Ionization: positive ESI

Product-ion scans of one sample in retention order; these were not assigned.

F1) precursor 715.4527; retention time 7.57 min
msms <- data.frame(peak_mz = c(715.453, 311.295, 712.968, 713.471, 312.297, 89.059, 133.085, 387.272, 712.460, 704.449, 711.948, 297.277, 177.111, 652.404, 705.473, 199.126, 711.465, 265.172, 431.305, 298.268, 704.964, 90.061),
  intensity = c(1000, 236, 118, 96, 67, 24, 23, 18, 18, 17, 14, 14, 12, 12, 11, 10, 10, 9, 9, 9, 9, 9))

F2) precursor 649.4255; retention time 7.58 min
msms <- data.frame(peak_mz = c(311.296, 312.299, 646.458, 646.935, 647.438, 177.114, 133.084, 645.450, 89.058, 117.089, 184.073, 175.136, 646.398, 638.415, 265.166, 145.121, 233.173, 309.286, 287.176, 199.128, 155.102, 487.401),
  intensity = c(1000, 234, 206, 182, 170, 108, 102, 66, 65, 60, 54, 48, 47, 45, 39, 37, 37, 36, 34, 33, 32, 32))

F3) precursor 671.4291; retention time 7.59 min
msms <- data.frame(peak_mz = c(671.427, 311.295, 669.449, 668.945, 312.297, 177.113, 660.937, 668.408, 660.433, 133.088, 89.058, 667.915, 283.266, 221.139, 232.126, 377.216, 661.442, 313.298, 199.130, 80.056, 309.190, 210.116),
  intensity = c(1000, 240, 116, 111, 47, 29, 28, 25, 23, 20, 19, 13, 11, 10, 10, 8, 8, 8, 7, 7, 7, 6))

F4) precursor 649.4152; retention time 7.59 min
msms <- data.frame(peak_mz = c(649.414, 311.294, 646.457, 646.934, 312.300, 647.473, 647.396, 133.085, 89.060, 184.072, 638.924, 646.402, 177.113, 221.135, 117.090, 233.173, 645.459, 175.135, 254.149, 645.901, 638.414, 199.125),
  intensity = c(1000, 278, 120, 62, 56, 52, 51, 33, 30, 27, 27, 25, 25, 24, 24, 21, 19, 18, 17, 16, 15, 14))

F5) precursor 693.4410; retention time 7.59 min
msms <- data.frame(peak_mz = c(693.440, 311.295, 690.484, 691.467, 690.961, 689.488, 312.300, 89.060, 177.113, 682.444, 133.082, 309.277, 184.072, 689.930, 265.168, 254.141, 285.284, 267.179, 283.264, 313.305, 355.315, 658.526),
  intensity = c(1000, 232, 149, 99, 79, 66, 55, 25, 25, 22, 18, 14, 13, 12, 11, 10, 10, 9, 8, 8, 8, 8))

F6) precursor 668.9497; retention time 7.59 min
msms <- data.frame(peak_mz = c(311.294, 668.949, 312.298, 184.072, 666.428, 667.420, 660.429, 177.114, 133.083, 297.279, 89.060, 665.417, 210.111, 665.453, 95.085, 227.128, 660.934, 221.143, 665.384, 309.281, 85.101, 117.090),
  intensity = c(1000, 393, 241, 225, 199, 166, 104, 88, 85, 76, 74, 57, 49, 49, 46, 45, 43, 37, 35, 35, 34, 34))

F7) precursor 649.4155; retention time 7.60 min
msms <- data.frame(peak_mz = c(649.415, 311.295, 646.459, 647.439, 646.937, 312.300, 133.085, 177.114, 645.452, 175.132, 638.925, 221.136, 89.058, 233.173, 117.089, 638.424, 199.128, 254.146, 108.085, 645.901, 639.431, 234.183),
  intensity = c(1000, 258, 104, 89, 82, 52, 44, 38, 29, 26, 22, 20, 16, 13, 13, 13, 11, 10, 10, 8, 7, 7))

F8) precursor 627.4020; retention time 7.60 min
msms <- data.frame(peak_mz = c(627.400, 311.295, 312.298, 624.036, 624.924, 625.397, 89.060, 133.085, 177.112, 624.399, 439.356, 221.142, 616.404, 80.053, 297.283, 243.155, 440.359, 102.068, 623.889, 616.914, 483.372, 613.348),
  intensity = c(1000, 305, 77, 69, 68, 63, 44, 44, 27, 26, 26, 21, 19, 16, 15, 15, 13, 13, 13, 12, 11, 11))

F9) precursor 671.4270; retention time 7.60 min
msms <- data.frame(peak_mz = c(671.427, 311.295, 668.951, 669.446, 312.297, 668.420, 313.301, 89.058, 177.110, 265.159, 660.426, 651.442, 243.148, 221.138, 653.469, 667.914, 133.083, 171.105, 186.123, 481.358, 667.421, 184.074),
  intensity = c(1000, 180, 91, 79, 60, 30, 25, 19, 19, 14, 14, 12, 12, 11, 11, 11, 10, 10, 10, 10, 9, 9))

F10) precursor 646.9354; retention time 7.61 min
msms <- data.frame(peak_mz = c(311.294, 646.934, 312.296, 117.089, 638.928, 133.088, 221.142, 644.437, 243.152, 175.136, 177.114, 643.493, 233.176, 643.925, 313.310, 87.044, 199.126, 89.062, 638.426, 147.113, 443.370, 639.456),
  intensity = c(1000, 238, 204, 96, 92, 90, 82, 78, 67, 66, 61, 59, 53, 50, 42, 41, 41, 35, 35, 33, 33, 30))

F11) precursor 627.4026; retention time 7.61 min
msms <- data.frame(peak_mz = c(627.401, 311.296, 624.924, 624.036, 625.424, 312.299, 133.085, 439.354, 616.415, 177.112, 89.058, 624.398, 166.089, 616.922, 199.126, 232.129, 440.356, 617.422, 144.074, 189.108, 175.095, 221.136),
  intensity = c(1000, 210, 91, 61, 58, 56, 43, 30, 26, 22, 21, 13, 12, 12, 11, 10, 10, 9, 9, 8, 8, 8))

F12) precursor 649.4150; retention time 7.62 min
msms <- data.frame(peak_mz = c(649.414, 311.295, 646.457, 646.937, 647.440, 312.300, 645.456, 89.061, 199.124, 133.088, 175.133, 309.283, 638.930, 177.112, 647.907, 313.299, 233.173, 184.072, 221.137, 638.414, 117.090, 210.110),
  intensity = c(1000, 234, 160, 101, 97, 56, 46, 28, 24, 23, 22, 21, 21, 19, 18, 18, 16, 16, 14, 14, 13, 12))

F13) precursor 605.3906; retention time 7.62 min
msms <- data.frame(peak_mz = c(605.389, 311.295, 602.431, 603.384, 312.299, 602.909, 603.882, 177.114, 133.087, 602.372, 89.059, 594.900, 313.298, 221.139, 309.280, 601.429, 102.066, 602.528, 309.198, 594.404, 602.702, 602.841),
  intensity = c(1000, 274, 160, 95, 60, 54, 49, 44, 42, 28, 27, 26, 18, 16, 14, 13, 12, 11, 11, 11, 11, 11))

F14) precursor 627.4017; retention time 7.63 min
msms <- data.frame(peak_mz = c(627.401, 311.294, 625.428, 624.928, 624.039, 312.299, 439.354, 89.059, 177.112, 616.911, 133.084, 624.395, 625.887, 283.266, 625.325, 625.023, 189.111, 616.411, 623.882, 201.164, 243.151, 421.247),
  intensity = c(1000, 278, 92, 76, 73, 57, 41, 32, 23, 21, 21, 20, 19, 19, 15, 15, 14, 14, 14, 13, 12, 11))

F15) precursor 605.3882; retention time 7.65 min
msms <- data.frame(peak_mz = c(605.388, 311.293, 602.432, 603.412, 602.906, 312.302, 89.058, 133.087, 177.113, 594.899, 601.455, 166.090, 199.135, 594.384, 221.131, 210.118, 117.088, 146.096, 265.170, 313.310, 421.348, 232.130),
  intensity = c(1000, 239, 97, 78, 42, 35, 25, 25, 21, 18, 17, 12, 12, 12, 10, 10, 9, 9, 8, 8, 7, 7))

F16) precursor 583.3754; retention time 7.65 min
msms <- data.frame(peak_mz = c(583.376, 311.296, 312.297, 581.362, 89.059, 133.085, 581.858, 580.901, 177.111, 581.396, 572.892, 580.355, 221.139, 155.098, 572.389, 254.152, 343.248, 558.024, 573.386, 134.092, 131.072, 199.125),
  intensity = c(1000, 225, 57, 52, 50, 45, 35, 32, 31, 30, 18, 16, 15, 13, 13, 12, 11, 9, 9, 9, 9, 9))

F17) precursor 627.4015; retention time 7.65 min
msms <- data.frame(peak_mz = c(627.400, 311.295, 624.032, 312.299, 625.431, 624.926, 133.085, 616.408, 439.359, 616.913, 177.111, 437.361, 189.110, 625.037, 265.166, 425.345, 625.326, 276.159, 221.142, 89.060, 624.405, 594.906),
  intensity = c(1000, 238, 131, 109, 96, 63, 39, 34, 32, 22, 21, 20, 19, 18, 17, 17, 17, 17, 15, 15, 15, 14))

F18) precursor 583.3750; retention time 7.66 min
msms <- data.frame(peak_mz = c(583.374, 311.294, 312.299, 581.362, 177.112, 581.400, 133.087, 580.888, 89.059, 581.860, 572.879, 254.142, 572.384, 313.299, 298.287, 267.266, 580.386, 343.747, 87.043, 164.107, 573.366, 175.096),
  intensity = c(1000, 234, 67, 50, 45, 44, 41, 34, 26, 25, 19, 16, 15, 13, 10, 9, 8, 8, 8, 7, 7, 7))

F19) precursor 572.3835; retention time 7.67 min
msms <- data.frame(peak_mz = c(311.296, 569.397, 312.299, 569.354, 570.410, 133.087, 232.131, 210.113, 177.109, 569.855, 569.899, 568.857, 523.373, 554.413, 95.086, 236.103, 355.318, 439.748, 553.389, 199.131, 299.242, 421.236),
  intensity = c(1000, 399, 258, 235, 198, 166, 101, 81, 73, 68, 68, 57, 56, 56, 53, 52, 52, 52, 49, 48, 48, 48))

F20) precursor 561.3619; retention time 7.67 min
msms <- data.frame(peak_mz = c(561.362, 311.295, 558.403, 312.298, 133.087, 559.344, 177.111, 89.059, 559.394, 559.847, 558.358, 558.878, 232.127, 188.101, 283.257, 550.363, 309.192, 417.734, 551.373, 309.281, 329.225, 276.154),
  intensity = c(1000, 273, 89, 61, 60, 53, 39, 39, 36, 34, 20, 19, 15, 14, 12, 11, 11, 9, 8, 8, 8, 7))

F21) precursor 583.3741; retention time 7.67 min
msms <- data.frame(peak_mz = c(583.376, 311.295, 580.895, 312.299, 581.369, 133.087, 177.114, 572.386, 89.060, 572.884, 87.043, 313.304, 267.282, 244.128, 581.473, 421.372, 581.869, 221.138, 421.231, 179.138, 430.871, 184.227),
  intensity = c(1000, 198, 41, 39, 37, 32, 26, 20, 18, 13, 12, 10, 10, 9, 9, 9, 8, 8, 8, 7, 7, 7))

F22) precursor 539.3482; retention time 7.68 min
msms <- data.frame(peak_mz = c(539.351, 311.295, 537.336, 312.297, 537.363, 537.835, 133.085, 89.060, 313.298, 177.114, 199.131, 521.459, 267.267, 536.839, 123.042, 487.384, 537.447, 135.117, 131.069, 232.132, 265.160, 87.045),
  intensity = c(1000, 271, 79, 58, 57, 52, 41, 28, 27, 22, 18, 18, 16, 14, 13, 13, 11, 11, 11, 11, 11, 11))

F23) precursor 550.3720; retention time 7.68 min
msms <- data.frame(peak_mz = c(311.296, 312.297, 133.086, 547.350, 548.341, 166.090, 177.113, 89.062, 276.155, 188.103, 547.864, 297.285, 85.097, 417.232, 546.827, 548.862, 141.160, 261.133, 309.289, 393.368, 463.260, 299.298),
  intensity = c(1000, 260, 201, 162, 141, 114, 112, 109, 104, 86, 86, 77, 76, 51, 51, 50, 48, 44, 43, 43, 42, 41))

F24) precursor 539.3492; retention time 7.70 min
msms <- data.frame(peak_mz = c(539.348, 311.294, 537.376, 312.299, 537.339, 537.844, 89.060, 177.111, 133.087, 313.299, 537.417, 221.138, 90.065, 95.087, 536.846, 232.131, 312.261, 168.102, 113.145, 124.084, 516.333, 533.317),
  intensity = c(1000, 237, 83, 53, 48, 43, 39, 39, 29, 24, 22, 14, 14, 14, 12, 11, 10, 10, 9, 9, 9, 9))

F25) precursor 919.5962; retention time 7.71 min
msms <- data.frame(peak_mz = c(919.596, 311.294, 917.629, 312.303, 915.585, 917.563, 916.614, 916.552, 133.086, 227.200, 311.261, 173.095, 309.278, 677.998, 916.057, 918.063, 221.131, 331.061, 709.916, 90.062, 635.325, 917.256),
  intensity = c(1000, 58, 40, 27, 26, 26, 20, 19, 15, 15, 15, 13, 10, 9, 9, 9, 8, 8, 8, 8, 8, 8))

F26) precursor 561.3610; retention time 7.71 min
msms <- data.frame(peak_mz = c(561.362, 311.295, 559.401, 558.406, 312.300, 559.858, 133.087, 313.292, 89.059, 558.446, 550.387, 254.136, 558.910, 177.118, 271.267, 309.271, 97.027, 243.156, 275.051, 321.736, 528.938, 166.090),
  intensity = c(1000, 159, 70, 49, 45, 40, 25, 23, 23, 19, 18, 18, 17, 17, 17, 15, 14, 14, 14, 13, 12, 12))

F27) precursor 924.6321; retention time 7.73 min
msms <- data.frame(peak_mz = c(924.631, 920.598, 921.608, 639.354, 922.622),
  intensity = c(1000, 121, 78, 31, 17))

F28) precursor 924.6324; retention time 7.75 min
msms <- data.frame(peak_mz = c(924.632, 921.610, 920.602, 922.007, 920.677, 922.603, 312.299, 923.016, 311.289),
  intensity = c(1000, 61, 51, 17, 17, 15, 11, 11, 10))

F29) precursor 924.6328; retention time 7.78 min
msms <- data.frame(peak_mz = c(924.632, 921.616, 922.010, 639.352, 920.610, 312.299, 922.621, 311.295),
  intensity = c(1000, 30, 26, 24, 24, 21, 16, 12))

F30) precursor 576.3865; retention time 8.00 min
msms <- data.frame(peak_mz = c(576.384, 573.424, 574.427, 572.427, 311.295, 574.376, 573.915, 133.086, 337.311, 117.089, 565.378, 565.893, 221.136, 89.058, 339.325, 565.407, 189.123, 336.767, 409.345, 287.161, 571.430, 325.131),
  intensity = c(1000, 611, 99, 74, 69, 64, 50, 43, 37, 33, 32, 30, 29, 28, 26, 26, 22, 22, 22, 21, 21, 21))

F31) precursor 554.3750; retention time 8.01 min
msms <- data.frame(peak_mz = c(554.371, 552.400, 551.390, 133.082, 188.103, 199.128, 177.109, 417.239, 543.376, 232.133, 89.059, 283.265, 124.079, 406.252, 243.157, 167.105, 93.065, 373.227, 211.089, 310.201, 169.124, 232.074),
  intensity = c(1000, 209, 149, 61, 48, 47, 45, 44, 42, 38, 35, 34, 27, 27, 26, 24, 23, 23, 22, 22, 21, 21))

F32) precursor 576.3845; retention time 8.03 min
msms <- data.frame(peak_mz = c(576.384, 573.420, 574.404, 573.927, 565.895, 574.449, 337.311, 311.302, 275.165, 572.441, 133.087, 565.385, 573.889, 150.107, 203.092, 521.392, 117.076, 155.097, 323.244, 474.818, 125.104, 542.903),
  intensity = c(1000, 174, 103, 49, 41, 38, 34, 32, 31, 31, 29, 28, 28, 24, 24, 24, 23, 23, 23, 22, 21, 21))

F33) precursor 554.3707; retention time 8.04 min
msms <- data.frame(peak_mz = c(554.369, 551.389, 552.392, 133.087, 537.424, 89.063, 551.890, 552.354, 551.610, 171.100, 177.116, 543.388, 299.271, 417.733, 494.232, 144.079, 283.149, 323.245, 188.099, 232.131, 267.092, 417.244),
  intensity = c(1000, 158, 71, 66, 49, 40, 37, 37, 33, 27, 27, 24, 23, 23, 21, 20, 20, 20, 19, 19, 19, 19))

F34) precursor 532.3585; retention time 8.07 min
msms <- data.frame(peak_mz = c(532.361, 395.223, 529.394, 117.092, 173.150, 530.356, 529.885, 133.083, 177.108, 175.136, 197.139, 511.389, 254.145, 188.105, 528.409, 139.078, 203.166, 529.358, 81.067, 89.060, 210.099, 229.115),
  intensity = c(1000, 83, 81, 69, 68, 67, 55, 51, 50, 49, 47, 45, 43, 41, 40, 39, 39, 39, 38, 38, 38, 36))

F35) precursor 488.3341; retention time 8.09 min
msms <- data.frame(peak_mz = c(488.331, 233.119, 485.383, 177.115, 133.085, 486.375, 89.057, 221.140, 235.132, 188.104, 146.098, 227.185, 233.227, 210.117, 352.177, 445.356, 151.073, 264.193, 467.343, 336.253, 485.345, 418.401),
  intensity = c(1000, 349, 122, 113, 58, 50, 49, 49, 49, 45, 41, 41, 39, 38, 33, 33, 30, 30, 30, 29, 29, 27))

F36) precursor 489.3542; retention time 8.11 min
msms <- data.frame(peak_mz = c(489.355, 233.116, 487.371, 99.118, 147.100, 234.115, 105.067, 358.772, 163.080, 265.911, 171.054, 235.131, 309.258, 395.672, 306.127, 123.118, 164.036, 469.327, 141.055, 332.186, 473.365, 233.148),
  intensity = c(1000, 377, 170, 87, 77, 74, 72, 72, 68, 66, 64, 64, 64, 64, 62, 60, 57, 55, 53, 51, 51, 49))

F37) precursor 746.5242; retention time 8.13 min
msms <- data.frame(peak_mz = c(744.473, 743.480, 743.514, 215.147, 563.374, 273.189, 744.976, 244.168, 742.512, 311.297, 447.288, 744.532, 331.230, 735.486, 233.171, 389.248, 679.471, 505.334, 214.132, 117.091, 621.418, 157.106),
  intensity = c(1000, 902, 894, 641, 597, 562, 478, 473, 447, 416, 367, 358, 349, 314, 292, 279, 279, 265, 261, 243, 243, 234))

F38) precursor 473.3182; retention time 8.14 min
msms <- data.frame(peak_mz = c(473.319, 361.191, 305.134, 417.257, 249.067, 362.194, 250.074, 418.254, 147.115, 306.135, 471.378, 153.087, 140.085, 471.341, 175.148, 233.153, 419.267, 121.106, 189.136, 366.187, 470.807, 145.098),
  intensity = c(1000, 839, 499, 424, 265, 190, 157, 126, 113, 99, 95, 91, 88, 86, 75, 75, 71, 66, 66, 57, 57, 55))

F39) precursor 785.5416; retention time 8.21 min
msms <- data.frame(peak_mz = c(785.538, 783.507, 781.977, 782.484, 781.536, 783.003, 371.254, 781.587, 784.010, 273.185, 311.300, 217.099, 782.559, 108.086, 121.099, 289.139, 365.341, 563.384, 339.231, 469.358, 283.279, 692.787),
  intensity = c(1000, 172, 89, 86, 55, 52, 51, 51, 49, 47, 44, 43, 41, 37, 32, 32, 32, 31, 31, 31, 30, 30))

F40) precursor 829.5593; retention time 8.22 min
msms <- data.frame(peak_mz = c(829.565, 826.517, 827.541, 827.026, 827.610, 825.607, 826.005, 825.544, 309.276, 827.451, 826.598, 239.161, 283.265, 341.173, 628.489, 227.200, 545.285, 808.565, 251.212, 828.008, 177.114, 227.125),
  intensity = c(1000, 159, 137, 126, 78, 76, 55, 43, 36, 36, 33, 33, 33, 30, 30, 29, 29, 27, 26, 26, 25, 25))

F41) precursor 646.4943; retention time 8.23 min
msms <- data.frame(peak_mz = c(646.494, 643.439, 643.475, 644.446, 643.536, 311.295, 644.491, 643.333, 309.276, 225.835, 122.103, 643.928, 392.196, 189.128, 438.282, 210.119, 171.136, 261.121, 631.437, 87.043, 167.107, 200.138),
  intensity = c(1000, 146, 146, 69, 66, 63, 56, 49, 41, 36, 34, 34, 33, 32, 32, 30, 29, 29, 29, 29, 28, 28))

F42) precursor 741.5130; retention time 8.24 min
msms <- data.frame(peak_mz = c(741.513, 739.497, 738.455, 311.294, 737.970, 738.969, 704.966, 309.270, 483.365, 207.105, 553.407, 475.250, 738.546, 739.983, 278.216, 569.425, 195.102, 127.037, 563.491, 684.753, 738.589, 198.994),
  intensity = c(1000, 130, 119, 74, 69, 44, 40, 39, 38, 36, 36, 34, 31, 31, 29, 29, 28, 27, 27, 27, 26, 25))

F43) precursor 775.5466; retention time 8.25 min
msms <- data.frame(peak_mz = c(773.531, 117.093, 273.186, 186.129, 772.509, 771.492, 771.561, 283.263, 99.079, 773.980, 772.571, 302.210, 309.282, 505.344, 175.134, 244.164, 360.262, 157.100, 215.152, 157.127, 771.988, 563.376),
  intensity = c(1000, 699, 534, 507, 432, 395, 351, 318, 301, 291, 280, 270, 260, 253, 203, 199, 199, 193, 193, 176, 169, 166))

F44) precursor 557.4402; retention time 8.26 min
msms <- data.frame(peak_mz = c(557.439, 555.390, 554.409, 555.451, 309.297, 135.080, 412.304, 116.055, 127.034, 177.092, 227.150, 268.214, 391.154, 101.073, 339.289, 488.690, 117.089, 137.094, 554.491, 465.253, 152.109, 231.160),
  intensity = c(1000, 210, 34, 20, 16, 15, 13, 12, 12, 12, 11, 11, 11, 11, 11, 11, 10, 10, 10, 10, 10, 10))

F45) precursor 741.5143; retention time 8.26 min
msms <- data.frame(peak_mz = c(741.512, 738.954, 739.486, 739.468, 739.977, 739.560, 309.279, 737.529, 738.470, 311.297, 738.528, 312.296, 674.123, 440.319, 487.263, 387.206, 323.262, 347.165, 95.087, 177.103, 309.135, 126.102),
  intensity = c(1000, 140, 140, 132, 95, 90, 67, 66, 66, 58, 55, 54, 51, 49, 47, 44, 42, 41, 37, 36, 36, 35))

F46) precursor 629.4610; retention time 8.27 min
msms <- data.frame(peak_mz = c(629.460, 626.415, 627.488, 627.461, 627.392, 323.198, 313.271, 283.262, 352.327, 147.078, 427.351, 310.298, 335.185, 189.117, 309.277, 373.204, 397.155, 517.329, 611.437, 313.298, 333.232, 594.783),
  intensity = c(1000, 119, 103, 98, 48, 42, 39, 38, 31, 31, 30, 27, 27, 27, 27, 26, 26, 26, 26, 25, 25, 25))

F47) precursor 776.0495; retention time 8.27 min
msms <- data.frame(peak_mz = c(773.539, 774.530, 186.124, 273.187, 621.421, 215.145, 175.132, 505.332, 244.167, 679.460, 117.090, 772.567, 772.517, 563.364, 772.983, 447.297, 233.181, 115.078, 311.292, 389.254, 151.112, 157.099),
  intensity = c(1000, 673, 447, 408, 394, 363, 321, 321, 291, 265, 262, 260, 254, 249, 246, 209, 198, 193, 182, 182, 162, 156))

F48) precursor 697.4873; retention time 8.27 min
msms <- data.frame(peak_mz = c(697.484, 695.475, 695.428, 694.440, 309.274, 693.456, 694.523, 695.959, 695.540, 411.235, 311.291, 693.947, 403.245, 189.134, 215.140, 285.020, 199.135, 680.510, 399.245, 484.374, 641.378, 319.133),
  intensity = c(1000, 130, 94, 79, 59, 59, 54, 53, 40, 40, 39, 39, 38, 37, 36, 31, 30, 30, 29, 29, 29, 27))

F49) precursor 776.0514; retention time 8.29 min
msms <- data.frame(peak_mz = c(773.528, 774.512, 621.415, 447.292, 244.166, 302.210, 564.384, 737.511, 313.203, 186.123, 215.140, 429.277, 283.269, 772.966, 772.557, 563.379, 679.469, 677.442, 505.344, 131.071, 448.298, 233.175),
  intensity = c(1000, 566, 505, 495, 434, 434, 285, 285, 264, 261, 254, 251, 247, 241, 230, 220, 217, 203, 200, 173, 173, 166))

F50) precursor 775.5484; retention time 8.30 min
msms <- data.frame(peak_mz = c(775.545, 773.540, 215.146, 773.496, 117.091, 679.457, 771.518, 157.123, 273.182, 505.331, 235.164, 772.009, 447.300, 772.475, 99.081, 772.572, 621.413, 563.373, 81.032, 445.269, 773.992, 389.256),
  intensity = c(1000, 900, 621, 548, 493, 346, 319, 313, 313, 313, 305, 288, 277, 260, 241, 227, 216, 213, 194, 191, 188, 183))

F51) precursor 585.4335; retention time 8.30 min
msms <- data.frame(peak_mz = c(585.436, 582.396, 583.439, 583.409, 582.908, 117.085, 582.473, 558.011, 411.360, 177.122, 398.281, 566.430, 159.118, 367.231, 257.221, 581.897, 407.211, 211.133, 241.171, 393.319, 341.305, 547.426),
  intensity = c(1000, 157, 118, 98, 51, 41, 41, 38, 32, 31, 29, 27, 26, 25, 25, 25, 23, 22, 22, 22, 21, 21))

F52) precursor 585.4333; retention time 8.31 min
msms <- data.frame(peak_mz = c(585.433, 582.411, 583.418, 582.907, 583.353, 224.172, 204.189, 141.172, 309.171, 558.017, 583.907, 166.125, 173.081, 149.132, 205.122, 411.384, 422.270, 476.993, 559.014, 369.968, 83.084, 115.956),
  intensity = c(1000, 107, 96, 60, 46, 34, 33, 30, 29, 28, 27, 26, 26, 25, 24, 24, 23, 23, 23, 22, 21, 21))

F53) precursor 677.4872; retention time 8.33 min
msms <- data.frame(peak_mz = c(677.488, 675.481, 674.426, 674.482, 675.937, 199.094, 89.059, 663.451, 184.066, 215.128, 421.347, 192.992, 448.781, 323.253, 617.473, 115.085, 123.040, 674.558, 311.299, 151.084, 494.322, 675.371),
  intensity = c(1000, 274, 168, 116, 115, 64, 62, 62, 59, 59, 55, 51, 47, 46, 46, 45, 45, 45, 43, 42, 42, 42))

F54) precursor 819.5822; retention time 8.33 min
msms <- data.frame(peak_mz = c(819.582, 816.568, 817.574, 816.615, 816.517, 815.584, 818.018, 816.033, 817.623, 815.513, 817.024, 817.491, 325.291, 753.476, 563.373, 215.129, 798.878, 217.113, 255.235, 602.932, 420.248, 528.316),
  intensity = c(1000, 180, 178, 156, 149, 144, 126, 118, 111, 78, 65, 59, 40, 35, 33, 32, 30, 28, 27, 27, 27, 27))

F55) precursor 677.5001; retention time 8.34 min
msms <- data.frame(peak_mz = c(675.441, 674.444, 675.385, 311.296, 287.148, 675.939, 205.160, 635.462, 673.469, 673.509, 309.268, 253.124, 674.498, 184.074, 287.211, 285.702, 663.546, 135.053, 674.965, 561.421, 177.113, 251.135),
  intensity = c(1000, 787, 372, 350, 300, 295, 279, 240, 240, 240, 230, 219, 219, 213, 213, 208, 208, 197, 197, 186, 180, 180))

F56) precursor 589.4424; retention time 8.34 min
msms <- data.frame(peak_mz = c(589.444, 586.435, 586.376, 586.869, 117.087, 587.394, 587.434, 586.049, 175.130, 587.344, 587.885, 115.110, 311.295, 153.089, 167.112, 587.063, 413.383, 85.025, 275.108, 406.208, 449.326, 101.094),
  intensity = c(1000, 475, 442, 295, 267, 210, 193, 134, 114, 109, 107, 105, 96, 90, 83, 76, 70, 59, 57, 55, 53, 52))

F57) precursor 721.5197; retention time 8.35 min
msms <- data.frame(peak_mz = c(721.522, 719.484, 717.542, 718.483, 718.532, 718.985, 719.414, 227.184, 719.930, 223.095, 309.275, 193.115, 184.066, 311.290, 717.955, 283.267, 355.302, 489.819, 709.771, 171.139, 287.161, 156.066),
  intensity = c(1000, 241, 153, 121, 103, 83, 72, 62, 59, 50, 50, 46, 42, 41, 41, 39, 38, 38, 38, 37, 37, 36))

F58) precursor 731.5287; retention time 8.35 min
msms <- data.frame(peak_mz = c(731.526, 729.508, 729.974, 728.534, 728.489, 728.451, 729.415, 283.263, 727.487, 419.222, 117.091, 447.255, 309.277, 101.059, 175.139, 183.099, 233.175, 161.094, 727.572, 727.959, 728.002, 293.217),
  intensity = c(1000, 184, 54, 52, 44, 38, 29, 26, 25, 23, 21, 21, 21, 20, 19, 18, 18, 17, 17, 17, 17, 16))

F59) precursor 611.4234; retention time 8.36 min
msms <- data.frame(peak_mz = c(611.428, 609.374, 609.428, 608.889, 608.385, 329.228, 609.892, 309.285, 115.106, 183.098, 608.428, 607.622, 423.357, 607.892, 157.109, 279.062, 177.123, 485.348, 609.689, 330.234, 407.364, 369.259),
  intensity = c(1000, 196, 164, 155, 134, 86, 59, 56, 51, 51, 51, 49, 48, 47, 45, 45, 44, 44, 44, 42, 42, 39))

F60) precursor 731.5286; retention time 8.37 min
msms <- data.frame(peak_mz = c(731.528, 729.514, 728.453, 728.493, 727.952, 727.467, 729.966, 729.005, 327.220, 690.434, 169.094, 255.228, 381.321, 569.883, 401.239, 174.106, 424.365, 169.037, 727.535, 343.167, 486.283, 295.187),
  intensity = c(1000, 109, 52, 49, 41, 25, 21, 19, 18, 18, 17, 16, 16, 16, 16, 14, 14, 14, 14, 13, 13, 13))

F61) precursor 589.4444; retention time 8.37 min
msms <- data.frame(peak_mz = c(589.446, 117.090, 586.872, 587.410, 586.369, 115.111, 586.427, 175.139, 309.163, 233.172, 115.073, 311.298, 151.050, 257.147, 586.013, 587.060, 189.148, 195.038, 499.105, 163.904, 442.274, 139.113),
  intensity = c(1000, 333, 269, 222, 147, 91, 80, 78, 78, 77, 60, 60, 52, 48, 47, 47, 45, 43, 43, 41, 41, 40))

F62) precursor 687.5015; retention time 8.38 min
msms <- data.frame(peak_mz = c(687.502, 685.493, 371.101, 223.066, 151.150, 311.300, 193.118, 432.309, 684.488, 683.922, 357.070, 409.282, 312.293, 411.371, 446.115, 243.157, 559.331, 299.063, 405.261, 223.138, 683.491, 433.226),
  intensity = c(1000, 163, 52, 41, 35, 28, 27, 27, 27, 26, 25, 25, 24, 23, 23, 21, 21, 20, 20, 20, 20, 19))

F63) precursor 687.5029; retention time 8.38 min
msms <- data.frame(peak_mz = c(687.504, 685.490, 684.465, 429.096, 445.131, 117.089, 684.512, 372.102, 186.125, 685.971, 311.296, 225.042, 232.165, 183.106, 193.156, 283.262, 529.370, 683.510, 684.569, 356.096, 305.152, 133.089),
  intensity = c(1000, 117, 24, 22, 21, 20, 18, 18, 16, 16, 16, 15, 15, 14, 14, 14, 13, 13, 13, 13, 13, 12))
